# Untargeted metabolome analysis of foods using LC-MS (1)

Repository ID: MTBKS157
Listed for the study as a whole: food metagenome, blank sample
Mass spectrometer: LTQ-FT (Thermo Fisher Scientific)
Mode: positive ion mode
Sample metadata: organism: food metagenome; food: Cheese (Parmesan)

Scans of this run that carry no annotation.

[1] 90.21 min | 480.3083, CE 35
339.4211 | 11%; 340.3723 | 48%; 419.3835 | 4%; 420.1807 | 7%; 463.1425 | 100%

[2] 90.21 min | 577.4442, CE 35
161.1378 | 10%; 279.2854 | 13%; 298.8468 | 5%; 327.3705 | 55%; 349.3477 | 67%; 373.7171 | 4%; 389.0594 | 6%; 405.3670 | 81%
411.6532 | 19%; 433.3170 | 30%; 439.4738 | 55%; 461.3543 | 100%; 504.1625 | 8%; 511.5258 | 5%; 541.5943 | 13%; 558.7380 | 22%
559.6168 | 31%; 564.5273 | 4%

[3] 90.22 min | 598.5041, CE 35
299.2481 | 63%; 327.2226 | 22%; 355.2459 | 32%; 381.2826 | 10%; 399.4376 | 6%; 409.3615 | 34%; 411.3334 | 19%; 437.4421 | 68%
453.7601 | 4%; 465.3907 | 100%; 471.3875 | 5%; 516.3246 | 5%; 563.2682 | 3%; 580.4153 | 9%; 581.3893 | 22%

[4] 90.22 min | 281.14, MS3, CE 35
99.1224 | 4%; 111.0335 | 7%; 139.0298 | 4%; 153.0800 | 4%; 163.1400 | 4%; 211.2207 | 16%; 221.1973 | 7%; 245.2542 | 39%
263.1962 | 100%

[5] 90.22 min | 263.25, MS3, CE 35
80.9956 | 5%; 109.1178 | 5%; 110.9114 | 4%; 121.0670 | 9%; 123.0730 | 5%; 135.4362 | 4%; 140.7623 | 5%; 147.1165 | 4%
151.0394 | 9%; 165.1020 | 18%; 174.4969 | 15%; 175.3063 | 6%; 181.1521 | 3%; 245.2854 | 100%

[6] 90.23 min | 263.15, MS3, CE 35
147.3194 | 5%; 154.9062 | 4%; 161.0802 | 8%; 164.8582 | 9%; 175.2865 | 4%; 176.9068 | 4%; 189.1533 | 7%; 203.2971 | 3%
205.2663 | 7%; 217.2503 | 3%; 220.8544 | 4%; 245.2424 | 100%

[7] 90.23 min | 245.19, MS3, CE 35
94.8007 | 12%; 107.0528 | 11%; 118.9411 | 20%; 120.9905 | 42%; 123.3869 | 7%; 134.8543 | 52%; 146.8069 | 53%; 149.3127 | 9%
151.2629 | 8%; 161.1108 | 77%; 175.1624 | 100%; 188.9740 | 90%; 199.3877 | 12%; 216.8280 | 28%; 231.9898 | 6%

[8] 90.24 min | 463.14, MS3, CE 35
154.9935 | 46%; 262.3025 | 23%; 265.3523 | 34%; 308.1929 | 30%; 309.3113 | 100%; 340.5038 | 10%; 420.0565 | 90%; 420.6843 | 68%
445.1872 | 13%

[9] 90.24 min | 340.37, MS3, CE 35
109.1241 | 19%; 109.9882 | 16%; 133.1292 | 43%; 147.0521 | 28%; 148.1533 | 59%; 149.0572 | 100%; 152.0842 | 22%; 175.1939 | 31%
265.0811 | 60%

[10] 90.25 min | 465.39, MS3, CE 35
183.0788 | 79%; 191.2195 | 89%; 201.2397 | 49%; 237.2864 | 69%; 247.7371 | 34%; 257.3173 | 56%; 265.3647 | 87%; 285.2715 | 100%
314.5804 | 63%

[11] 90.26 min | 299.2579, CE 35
127.0744 | 4%; 157.0984 | 3%; 169.0135 | 4%; 178.9137 | 4%; 185.0751 | 5%; 197.2343 | 5%; 207.2156 | 3%; 211.1806 | 6%
225.0529 | 9%; 245.2108 | 13%; 263.2025 | 71%; 281.2361 | 100%

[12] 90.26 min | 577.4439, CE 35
299.2330 | 6%; 321.0924 | 11%; 327.3538 | 27%; 347.4205 | 5%; 349.2916 | 32%; 355.4088 | 6%; 377.2753 | 10%; 383.4382 | 13%
405.3694 | 44%; 433.4493 | 25%; 439.4545 | 70%; 461.4102 | 100%; 495.8422 | 4%; 517.4737 | 3%; 530.8530 | 8%; 533.5045 | 3%
559.5671 | 20%
